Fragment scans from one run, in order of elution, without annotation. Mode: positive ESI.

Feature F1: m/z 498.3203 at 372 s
> 86.0964 [35]
> 104.1069 [303]
> 105.1095 [20]
> 124.0382 [66]
> 124.9996 [86]
> 166.0654 [11]
> 184.0739 [811]
> 185.0779 [70]
> 258.1123 [36]
> 313.2736 [28]
> 478.3279 [59]
> 479.3312 [17]
> 496.3412 [999]

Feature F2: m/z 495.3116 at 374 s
> 104.1072 [293]
> 124.0384 [22]
> 124.9991 [119]
> 163.0135 [16]
> 173.0284 [12]
> 181.0247 [14]
> 184.0177 [14]
> 184.0733 [999]
> 185.0455 [14]
> 185.0763 [54]
> 186.0784 [27]
> 203.1868 [12]
> 258.1113 [53]
> 313.2759 [60]
> 353.3030 [44]
> 356.6586 [13]
> 478.2832 [20]
> 478.3259 [61]
> 479.3354 [26]
> 493.2387 [16]
> 493.3506 [16]
> 495.3082 [64]

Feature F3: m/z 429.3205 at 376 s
> 84.0855 [124]
> 85.0296 [78]
> 87.0254 [100]
> 109.1005 [72]
> 120.0798 [87]
> 129.0684 [75]
> 133.1017 [97]
> 149.1370 [78]
> 151.0779 [166]
> 193.0838 [87]
> 205.1137 [85]
> 226.9521 [100]
> 233.1430 [94]
> 303.1008 [85]
> 310.3153 [87]
> 349.0113 [100]
> 373.0784 [103]
> 415.2741 [91]
> 426.0241 [106]
> 426.2897 [94]
> 427.1967 [94]
> 429.3201 [999]

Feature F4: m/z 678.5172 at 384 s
> 109.1011 [65]
> 184.0743 [146]
> 192.1502 [72]
> 234.1671 [81]
> 239.2364 [79]
> 292.1327 [81]
> 295.1948 [65]
> 313.2825 [79]
> 326.3102 [168]
> 338.1133 [84]
> 373.2533 [67]
> 382.0671 [77]
> 425.2205 [67]
> 468.1874 [65]
> 520.5176 [115]
> 536.5355 [220]
> 536.8228 [67]
> 537.4872 [999]
> 538.5208 [604]
> 539.5071 [137]
> 648.9778 [84]
> 675.5510 [160]

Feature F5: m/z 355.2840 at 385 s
> 97.0592 [57]
> 117.0721 [80]
> 132.0893 [97]
> 152.1533 [80]
> 165.0341 [66]
> 184.0752 [120]
> 193.1025 [60]
> 204.1404 [69]
> 209.0792 [63]
> 217.1566 [60]
> 263.2627 [66]
> 265.2643 [86]
> 295.1223 [66]
> 295.1716 [60]
> 313.0421 [69]
> 314.3060 [63]
> 329.1850 [69]
> 331.2159 [115]
> 338.3412 [69]
> 339.2269 [83]
> 353.3089 [149]
> 355.2830 [999]

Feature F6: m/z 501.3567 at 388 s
> 95.0863 [59]
> 107.0869 [66]
> 119.0870 [72]
> 127.0390 [47]
> 129.1021 [47]
> 140.0654 [62]
> 166.0860 [53]
> 167.0625 [68]
> 173.0263 [57]
> 179.1612 [47]
> 200.9830 [45]
> 222.1113 [49]
> 313.2667 [68]
> 362.2565 [78]
> 417.1920 [64]
> 437.2003 [53]
> 484.3605 [47]
> 497.8215 [53]
> 498.3375 [49]
> 499.2845 [102]
> 499.3858 [131]
> 501.3544 [999]

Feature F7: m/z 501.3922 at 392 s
> 102.0920 [48]
> 104.0455 [48]
> 109.1000 [54]
> 118.0598 [46]
> 129.1689 [75]
> 140.0686 [60]
> 237.0887 [54]
> 295.2338 [50]
> 298.1361 [50]
> 299.2700 [56]
> 304.0653 [48]
> 305.2707 [67]
> 339.6656 [65]
> 401.2150 [61]
> 423.2213 [60]
> 445.2649 [98]
> 498.3100 [85]
> 498.3616 [67]
> 498.3987 [48]
> 499.2509 [67]
> 499.3768 [154]
> 501.3934 [999]

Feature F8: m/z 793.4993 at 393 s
> 184.0747 [175]
> 264.0244 [93]
> 283.0170 [102]
> 293.2273 [99]
> 299.2586 [110]
> 308.2586 [85]
> 308.2937 [178]
> 326.3029 [90]
> 337.1048 [220]
> 355.2574 [183]
> 486.2701 [93]
> 537.5127 [87]
> 538.5267 [643]
> 539.5216 [158]
> 621.4078 [90]
> 633.4050 [90]
> 743.3995 [82]
> 747.4893 [243]
> 789.5247 [99]
> 790.2213 [82]
> 791.5876 [107]
> 793.4920 [999]

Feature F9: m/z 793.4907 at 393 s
> 162.9566 [106]
> 176.0632 [103]
> 249.1671 [110]
> 283.0312 [110]
> 300.2845 [100]
> 337.1070 [258]
> 339.2474 [141]
> 355.2610 [209]
> 419.2105 [103]
> 450.4134 [130]
> 460.3417 [100]
> 490.2869 [120]
> 536.4976 [127]
> 538.5238 [735]
> 539.5458 [127]
> 551.4897 [127]
> 722.4784 [100]
> 747.4893 [141]
> 748.4825 [117]
> 790.4661 [100]
> 790.6599 [103]
> 793.4949 [999]

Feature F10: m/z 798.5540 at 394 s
> 147.0836 [38]
> 184.0737 [59]
> 264.9234 [45]
> 308.2997 [59]
> 326.3053 [73]
> 337.1025 [58]
> 355.2683 [45]
> 356.2650 [38]
> 373.2664 [47]
> 502.4998 [47]
> 521.5178 [46]
> 536.5172 [57]
> 536.8685 [40]
> 537.5090 [42]
> 538.5203 [999]
> 539.5204 [419]
> 540.5303 [125]
> 727.5308 [37]
> 746.5485 [40]
> 795.4465 [37]
> 795.5105 [100]
> 796.5426 [51]

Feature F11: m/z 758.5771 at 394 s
> 99.0589 [20]
> 124.9965 [72]
> 135.1118 [23]
> 184.0734 [999]
> 185.0777 [53]
> 203.1398 [19]
> 309.2907 [18]
> 355.1778 [17]
> 364.0609 [19]
> 418.7455 [23]
> 438.1841 [20]
> 458.2962 [21]
> 498.3702 [21]
> 515.7833 [18]
> 539.8573 [19]
> 601.9156 [18]
> 661.3945 [28]
> 698.4905 [21]
> 721.4539 [18]
> 755.5537 [30]
> 756.5738 [22]
> 758.5707 [274]

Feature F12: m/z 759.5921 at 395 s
> 124.9993 [35]
> 146.9803 [31]
> 184.0742 [999]
> 185.0777 [55]
> 260.0121 [14]
> 289.1230 [21]
> 299.1375 [21]
> 312.2484 [26]
> 355.9966 [20]
> 426.1516 [15]
> 443.1595 [18]
> 479.1932 [18]
> 506.1395 [16]
> 520.3358 [15]
> 619.2674 [21]
> 623.2991 [15]
> 672.4537 [15]
> 713.1505 [15]
> 737.0645 [16]
> 745.0845 [17]
> 745.4946 [18]
> 756.1078 [15]

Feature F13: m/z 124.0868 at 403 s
> 83.0586 [18]
> 124.0871 [999]

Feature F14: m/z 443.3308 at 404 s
> 96.0906 [24]
> 107.0876 [25]
> 109.0986 [19]
> 130.0486 [21]
> 143.0737 [19]
> 180.0292 [20]
> 184.0056 [32]
> 193.1073 [22]
> 201.1498 [21]
> 215.1416 [22]
> 217.1189 [25]
> 243.2902 [22]
> 257.0535 [25]
> 261.1746 [36]
> 377.2685 [117]
> 378.2667 [24]
> 383.2032 [27]
> 424.3703 [35]
> 434.9211 [35]
> 441.2506 [25]
> 441.3573 [46]
> 443.3344 [999]

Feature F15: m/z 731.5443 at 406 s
> 184.0734 [999]
> 209.1017 [31]
> 265.2744 [30]
> 358.2126 [33]
> 377.2028 [55]
> 377.2660 [871]
> 378.2678 [328]
> 379.2748 [61]
> 416.1290 [28]
> 462.1901 [29]
> 466.2643 [31]
> 543.5909 [28]
> 545.5034 [54]
> 551.3990 [37]
> 551.9033 [45]
> 591.5353 [54]
> 710.4688 [29]
> 728.4824 [36]
> 728.5403 [36]
> 728.5800 [47]
> 729.3530 [42]
> 729.5781 [78]

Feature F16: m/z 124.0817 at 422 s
> 80.0505 [376]
> 107.0597 [999]

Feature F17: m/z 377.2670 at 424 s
> 97.0631 [25]
> 108.0728 [37]
> 115.9683 [43]
> 158.9632 [20]
> 164.1081 [37]
> 167.0542 [20]
> 179.0956 [24]
> 185.1315 [37]
> 247.0571 [23]
> 257.1650 [29]
> 257.2325 [27]
> 267.2621 [28]
> 291.1575 [43]
> 295.1700 [43]
> 304.2320 [31]
> 305.2566 [28]
> 331.3190 [22]
> 332.3006 [28]
> 333.3004 [31]
> 340.2864 [29]
> 361.1598 [28]
> 377.2657 [999]

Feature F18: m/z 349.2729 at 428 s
> 83.0842 [35]
> 121.1028 [33]
> 124.0628 [36]
> 137.1018 [30]
> 176.0785 [30]
> 181.0659 [27]
> 184.0717 [29]
> 184.0884 [25]
> 197.0781 [21]
> 207.1021 [29]
> 207.1401 [20]
> 261.7570 [19]
> 264.2685 [32]
> 265.1480 [27]
> 265.2732 [35]
> 271.1577 [26]
> 289.2015 [21]
> 290.1365 [27]
> 306.1054 [21]
> 328.2022 [39]
> 347.2874 [35]
> 349.2736 [999]

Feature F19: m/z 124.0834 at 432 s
> 84.0436 [54]
> 84.9551 [11]
> 122.0999 [14]
> 124.0861 [999]

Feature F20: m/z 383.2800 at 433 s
> 87.0439 [93]
> 90.0550 [84]
> 120.0618 [72]
> 141.0904 [69]
> 160.8041 [78]
> 176.9839 [66]
> 181.0871 [69]
> 184.0758 [69]
> 193.0720 [60]
> 255.1244 [75]
> 282.3003 [90]
> 297.0590 [102]
> 313.1731 [93]
> 339.2115 [75]
> 339.6766 [63]
> 345.1703 [66]
> 367.3251 [66]
> 380.2445 [69]
> 381.2308 [90]
> 381.2946 [187]
> 381.3459 [63]
> 383.2765 [999]

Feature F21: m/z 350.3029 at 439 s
> 86.0959 [76]
> 121.0988 [45]
> 129.0567 [70]
> 169.0300 [50]
> 184.0717 [465]
> 204.0399 [45]
> 216.9237 [59]
> 222.1106 [53]
> 230.1397 [70]
> 257.1262 [50]
> 264.2679 [145]
> 269.1347 [56]
> 282.1279 [48]
> 305.2086 [50]
> 331.1808 [50]
> 332.1703 [59]
> 350.3044 [999]

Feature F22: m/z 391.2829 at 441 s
> 81.0697 [52]
> 86.0972 [37]
> 239.1452 [33]
> 241.1923 [29]
> 252.9704 [24]
> 263.9381 [26]
> 279.0603 [30]
> 303.1973 [30]
> 321.2293 [27]
> 323.2807 [46]
> 328.9901 [30]
> 345.1755 [32]
> 346.2177 [33]
> 348.3658 [27]
> 351.2208 [30]
> 352.9617 [32]
> 363.2259 [65]
> 367.1920 [37]
> 381.2891 [33]
> 389.2490 [69]
> 389.2966 [53]
> 391.2811 [999]

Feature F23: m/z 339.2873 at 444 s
> 76.0385 [20]
> 79.0545 [17]
> 80.9507 [21]
> 83.0842 [16]
> 86.0971 [17]
> 109.1010 [16]
> 135.1114 [16]
> 168.0751 [18]
> 179.1460 [15]
> 181.0830 [15]
> 213.1000 [16]
> 264.2524 [16]
> 291.0943 [18]
> 291.1713 [22]
> 323.1280 [18]
> 334.7134 [21]
> 336.7278 [23]
> 337.0027 [16]
> 337.1046 [788]
> 337.2678 [159]
> 337.6673 [16]
> 339.2857 [999]

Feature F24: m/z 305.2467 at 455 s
> 81.0710 [55]
> 95.0839 [70]
> 105.0054 [70]
> 109.1050 [141]
> 111.0768 [44]
> 113.0622 [81]
> 123.0769 [73]
> 136.1155 [76]
> 147.1068 [68]
> 163.1084 [50]
> 165.1700 [73]
> 173.1265 [52]
> 181.0879 [63]
> 187.1444 [57]
> 189.1585 [47]
> 191.1449 [65]
> 209.1576 [94]
> 219.1710 [60]
> 287.1979 [76]
> 289.2791 [68]
> 303.1557 [44]
> 305.2422 [999]

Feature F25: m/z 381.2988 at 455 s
> 85.1013 [39]
> 121.1036 [46]
> 133.1046 [53]
> 139.0727 [36]
> 167.1749 [59]
> 169.0199 [57]
> 169.1253 [38]
> 170.9909 [36]
> 187.0042 [37]
> 189.0034 [101]
> 195.2065 [41]
> 201.0231 [37]
> 203.0190 [90]
> 209.0782 [66]
> 237.0997 [41]
> 238.0116 [53]
> 269.0642 [36]
> 338.3386 [57]
> 339.1805 [53]
> 357.1976 [130]
> 379.2428 [87]
> 381.2992 [999]

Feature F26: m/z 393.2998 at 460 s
> 80.9474 [21]
> 86.0966 [27]
> 99.0799 [23]
> 111.0363 [17]
> 132.1013 [18]
> 149.0234 [18]
> 157.1214 [19]
> 158.9647 [27]
> 183.0984 [23]
> 197.0900 [31]
> 207.0912 [18]
> 238.0838 [18]
> 261.1534 [25]
> 294.1712 [19]
> 329.8197 [23]
> 346.2691 [23]
> 347.2731 [18]
> 353.0967 [23]
> 368.1902 [19]
> 376.1930 [18]
> 391.3211 [248]
> 393.2968 [999]

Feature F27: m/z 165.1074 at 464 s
> 84.0463 [77]
> 84.0766 [65]
> 107.0624 [56]
> 123.0772 [77]
> 124.0858 [999]
> 125.0697 [51]
> 148.0872 [131]

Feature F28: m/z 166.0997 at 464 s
> 124.0865 [999]
> 125.0961 [107]
> 126.1416 [38]
> 138.0967 [76]
> 148.0835 [99]
> 150.0630 [56]
> 166.0971 [856]

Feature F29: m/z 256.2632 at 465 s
> 85.1005 [86]
> 87.9783 [65]
> 89.0583 [65]
> 97.0641 [53]
> 107.0770 [80]
> 166.9876 [95]
> 184.9857 [53]
> 196.9414 [62]
> 215.1799 [130]
> 239.1383 [47]
> 240.1265 [62]
> 241.1161 [62]
> 256.2657 [999]

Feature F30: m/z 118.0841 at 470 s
> 94.9465 [36]
> 118.0862 [999]

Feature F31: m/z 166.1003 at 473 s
> 84.0393 [39]
> 85.0395 [29]
> 107.0618 [69]
> 124.0874 [999]
> 129.0108 [27]
> 137.0907 [38]
> 148.0663 [35]
> 148.0841 [63]
> 149.0736 [25]
> 149.0910 [34]
> 166.0988 [783]

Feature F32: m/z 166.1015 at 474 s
> 107.0611 [26]
> 117.0881 [26]
> 124.0882 [999]
> 125.0703 [30]
> 148.0870 [77]
> 149.0734 [62]
> 150.0652 [33]

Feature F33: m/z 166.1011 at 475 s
> 83.0586 [40]
> 84.0449 [76]
> 93.0727 [29]
> 107.0573 [63]
> 121.0741 [37]
> 124.0491 [23]
> 124.0873 [999]
> 125.0825 [123]
> 126.0618 [29]
> 130.0621 [32]
> 136.0807 [33]
> 148.0876 [74]
> 166.0997 [927]

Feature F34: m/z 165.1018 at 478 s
> 81.0432 [71]
> 84.0434 [52]
> 122.0758 [87]
> 124.0866 [999]
> 125.0709 [52]
> 125.0855 [60]
> 138.1063 [123]
> 138.9801 [79]
> 148.0620 [55]
> 148.0859 [63]

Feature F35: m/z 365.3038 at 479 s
> 96.9222 [41]
> 97.0613 [49]
> 108.9981 [47]
> 119.0785 [51]
> 145.0973 [49]
> 149.0877 [83]
> 176.9778 [36]
> 184.0712 [97]
> 184.8839 [83]
> 186.0084 [53]
> 187.1004 [57]
> 226.9512 [51]
> 252.8772 [36]
> 265.1425 [75]
> 291.2298 [59]
> 305.1694 [55]
> 320.1167 [43]
> 321.9152 [39]
> 363.1984 [34]
> 363.3141 [43]
> 363.3850 [39]
> 365.3010 [999]

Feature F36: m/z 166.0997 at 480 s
> 107.0545 [50]
> 108.0373 [25]
> 124.0861 [972]
> 125.0694 [30]
> 125.0890 [36]
> 148.0837 [42]
> 166.1001 [999]

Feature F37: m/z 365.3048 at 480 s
> 89.0594 [39]
> 90.9764 [36]
> 121.1010 [26]
> 149.0260 [31]
> 158.9680 [28]
> 167.0644 [33]
> 183.0602 [28]
> 184.0716 [41]
> 191.0668 [28]
> 209.0690 [29]
> 217.0983 [39]
> 218.0780 [44]
> 226.9471 [54]
> 236.2394 [36]
> 249.0759 [46]
> 293.1481 [36]
> 323.1387 [47]
> 360.3412 [34]
> 363.0763 [59]
> 363.2479 [41]
> 363.3869 [31]
> 365.3058 [999]

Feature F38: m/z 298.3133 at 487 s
> 84.0643 [63]
> 85.1013 [104]
> 142.0676 [38]
> 177.1132 [24]
> 212.1064 [38]
> 224.0978 [90]
> 228.0931 [27]
> 238.0148 [46]
> 298.3121 [999]

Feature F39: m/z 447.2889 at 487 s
> 89.0596 [67]
> 93.0722 [47]
> 96.9528 [60]
> 103.0410 [81]
> 111.1178 [65]
> 137.0601 [47]
> 169.0859 [92]
> 176.0873 [54]
> 187.0391 [831]
> 249.9446 [54]
> 292.3065 [76]
> 302.3021 [52]
> 308.2944 [63]
> 328.8474 [65]
> 348.7335 [63]
> 389.1614 [65]
> 391.3080 [63]
> 409.3691 [67]
> 429.3684 [110]
> 430.3779 [96]
> 445.2381 [177]
> 447.2909 [999]

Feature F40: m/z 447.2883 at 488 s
> 101.0789 [29]
> 123.0833 [20]
> 151.0809 [31]
> 165.0951 [18]
> 172.0948 [19]
> 186.9977 [24]
> 187.0375 [509]
> 187.0722 [29]
> 188.0375 [44]
> 195.1358 [19]
> 205.0455 [24]
> 239.1515 [19]
> 245.1869 [21]
> 325.2757 [19]
> 391.0510 [19]
> 405.7258 [22]
> 432.2309 [19]
> 442.2451 [21]
> 445.2436 [84]
> 445.3073 [34]
> 445.3852 [22]
> 447.2903 [999]

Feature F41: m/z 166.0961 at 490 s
> 83.0590 [47]
> 84.0446 [35]
> 85.0381 [47]
> 107.0632 [50]
> 121.9784 [42]
> 122.0664 [32]
> 124.0580 [30]
> 124.0874 [886]
> 125.0829 [65]
> 151.0073 [33]
> 166.0991 [999]

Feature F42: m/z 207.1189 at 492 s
> 83.0593 [86]
> 105.0685 [83]
> 124.0865 [55]
> 127.1099 [107]
> 147.0855 [69]
> 148.0866 [456]
> 149.1022 [76]
> 150.0692 [62]
> 163.1210 [100]
> 165.0802 [73]
> 165.1134 [999]
> 166.0975 [107]
> 174.0791 [80]
> 178.1362 [62]

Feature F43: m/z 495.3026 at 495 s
> 126.0242 [79]
> 133.1034 [66]
> 138.1021 [76]
> 187.0350 [82]
> 205.1203 [82]
> 210.1344 [66]
> 226.9478 [69]
> 235.1281 [76]
> 242.8591 [91]
> 271.0797 [66]
> 297.2468 [69]
> 299.1270 [72]
> 313.2703 [88]
> 365.1995 [69]
> 373.2365 [72]
> 431.8482 [76]
> 432.3770 [66]
> 492.3366 [69]
> 493.2540 [110]
> 493.3290 [117]
> 493.5523 [72]
> 495.3055 [999]

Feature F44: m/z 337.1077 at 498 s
> 81.0695 [21]
> 97.1009 [31]
> 121.1053 [21]
> 123.1201 [29]
> 125.1256 [28]
> 128.1066 [21]
> 137.1330 [26]
> 142.1151 [21]
> 149.1282 [27]
> 169.0694 [32]
> 184.1746 [39]
> 226.2227 [22]
> 230.1386 [27]
> 233.2376 [27]
> 289.2213 [25]
> 296.1613 [20]
> 303.3071 [48]
> 311.7523 [24]
> 321.3073 [53]
> 335.2205 [34]
> 335.2874 [23]
> 337.1077 [999]

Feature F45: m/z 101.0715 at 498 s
> 100.0744 [178]
> 100.1092 [120]
> 101.0704 [999]
> 101.0906 [51]
> 101.1166 [62]

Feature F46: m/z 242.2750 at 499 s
> 90.9767 [999]
> 107.9663 [593]
> 184.0990 [843]
> 184.8911 [905]
> 199.0960 [780]
> 202.0772 [749]
> 226.2168 [593]

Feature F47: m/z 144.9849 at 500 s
> 104.0462 [125]
> 121.9396 [97]
> 121.9671 [999]
> 131.9629 [69]
> 135.9727 [56]

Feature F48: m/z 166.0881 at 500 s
> 81.0404 [26]
> 83.0592 [45]
> 85.0390 [33]
> 123.0661 [31]
> 124.0876 [999]
> 125.0885 [91]
> 138.1029 [22]
> 148.0892 [130]

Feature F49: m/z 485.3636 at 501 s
> 76.8771 [70]
> 92.0601 [65]
> 99.1171 [70]
> 133.0845 [82]
> 147.0149 [55]
> 162.0979 [70]
> 211.9123 [114]
> 226.1086 [70]
> 285.2522 [55]
> 301.0081 [52]
> 325.8422 [75]
> 349.2326 [67]
> 362.9709 [77]
> 367.1735 [70]
> 377.1802 [60]
> 381.3407 [57]
> 408.0175 [62]
> 465.3033 [62]
> 482.0514 [62]
> 483.3165 [50]
> 483.3615 [85]
> 485.3668 [999]

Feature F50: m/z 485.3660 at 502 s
> 75.0476 [53]
> 100.1102 [80]
> 101.0704 [69]
> 104.9888 [64]
> 109.0661 [75]
> 109.1021 [64]
> 111.0857 [83]
> 175.0162 [64]
> 184.8868 [94]
> 263.1707 [64]
> 275.1619 [58]
> 275.1856 [72]
> 337.0110 [58]
> 337.1391 [89]
> 342.7579 [69]
> 343.2279 [105]
> 346.8218 [94]
> 351.1860 [53]
> 482.3430 [86]
> 483.0450 [67]
> 483.3026 [83]
> 485.3646 [999]

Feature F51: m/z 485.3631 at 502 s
> 80.9463 [30]
> 173.0981 [42]
> 175.0756 [30]
> 211.1231 [28]
> 295.0352 [31]
> 300.8280 [40]
> 302.3593 [35]
> 313.2647 [28]
> 326.2842 [29]
> 426.2047 [40]
> 435.6759 [45]
> 448.2283 [34]
> 464.2856 [30]
> 464.3223 [27]
> 468.4012 [27]
> 469.3675 [29]
> 472.6654 [31]
> 482.1915 [28]
> 482.2466 [65]
> 482.2770 [45]
> 483.3821 [53]
> 485.3635 [999]

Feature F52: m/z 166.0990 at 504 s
> 81.0439 [18]
> 83.0611 [20]
> 85.0514 [19]
> 107.0619 [16]
> 123.9506 [21]
> 124.0869 [654]
> 125.0739 [71]
> 126.0904 [20]
> 132.9076 [18]
> 148.0883 [63]
> 149.0612 [31]
> 150.0660 [17]
> 157.8630 [16]
> 166.0991 [999]

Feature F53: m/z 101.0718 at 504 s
> 100.0732 [85]
> 100.1137 [142]
> 101.0702 [999]

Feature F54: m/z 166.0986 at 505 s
> 82.0260 [27]
> 84.0453 [28]
> 107.0653 [79]
> 123.0977 [68]
> 124.0878 [917]
> 125.0846 [43]
> 126.0687 [41]
> 139.1068 [34]
> 150.0531 [31]
> 151.0122 [47]
> 166.0999 [999]

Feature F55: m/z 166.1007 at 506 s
> 81.0465 [27]
> 83.0608 [29]
> 84.0289 [36]
> 94.0656 [23]
> 107.0602 [77]
> 108.0286 [34]
> 109.0797 [23]
> 124.0882 [848]
> 125.0837 [119]
> 126.0521 [30]
> 126.0745 [29]
> 138.1050 [27]
> 139.1163 [42]
> 148.0885 [93]
> 166.0995 [999]

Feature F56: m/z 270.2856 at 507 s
> 85.1004 [368]
> 107.0625 [315]
> 124.0871 [381]
> 148.0818 [289]
> 165.0846 [500]
> 174.1045 [329]
> 183.0484 [302]
> 186.2225 [420]
> 227.1500 [237]
> 230.1451 [999]
> 237.1978 [447]
> 266.2191 [342]

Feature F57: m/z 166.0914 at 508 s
> 80.9493 [32]
> 81.0453 [53]
> 84.0450 [38]
> 85.0446 [49]
> 96.0798 [26]
> 107.0614 [66]
> 109.0780 [27]
> 122.0879 [91]
> 124.0646 [47]
> 124.0878 [999]
> 125.0710 [85]
> 125.0854 [76]
> 126.0800 [42]
> 147.0944 [31]
> 148.0909 [42]
> 148.1136 [31]
> 151.0143 [26]

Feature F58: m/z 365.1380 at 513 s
> 79.0538 [111]
> 125.0592 [90]
> 143.0808 [94]
> 149.0335 [101]
> 155.0728 [118]
> 158.9595 [142]
> 165.0806 [114]
> 194.0857 [80]
> 217.1143 [80]
> 226.9665 [114]
> 251.1335 [69]
> 261.1430 [104]
> 273.1305 [80]
> 300.2177 [87]
> 305.1404 [76]
> 309.2003 [139]
> 326.8912 [104]
> 334.3450 [104]
> 363.1501 [156]
> 363.2899 [121]
> 363.3618 [66]
> 365.1371 [999]

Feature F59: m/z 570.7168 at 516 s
> 81.0293 [66]
> 117.0905 [114]
> 123.0369 [94]
> 124.0058 [64]
> 180.0900 [75]
> 200.1130 [75]
> 206.1365 [64]
> 242.2851 [75]
> 255.1578 [71]
> 283.2698 [92]
> 300.2806 [79]
> 313.1982 [71]
> 331.2283 [66]
> 429.2797 [75]
> 487.3338 [73]
> 554.5194 [191]
> 567.4127 [77]
> 568.2310 [99]
> 568.4149 [84]
> 568.5687 [114]
> 568.8857 [71]
> 570.7249 [999]

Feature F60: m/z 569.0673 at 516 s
> 90.9747 [413]
> 99.0441 [426]
> 117.0921 [639]
> 119.0904 [440]
> 188.0316 [466]
> 233.1745 [706]
> 239.1842 [426]
> 247.8322 [666]
> 285.2455 [466]
> 320.0241 [599]
> 321.1701 [386]
> 369.2470 [386]
> 423.2253 [493]
> 431.8656 [400]
> 433.1201 [413]
> 444.3921 [426]
> 450.4581 [666]
> 554.5115 [400]
> 562.7943 [426]
> 566.4518 [613]
> 566.5326 [999]
> 567.4165 [453]

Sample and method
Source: Homo sapiens
MS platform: impact
Clinical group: healthy
Time: day 2
Extract: ethanol-water (9:1)
Material: feces
Method: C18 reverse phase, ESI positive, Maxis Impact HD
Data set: Malawi Legume Study
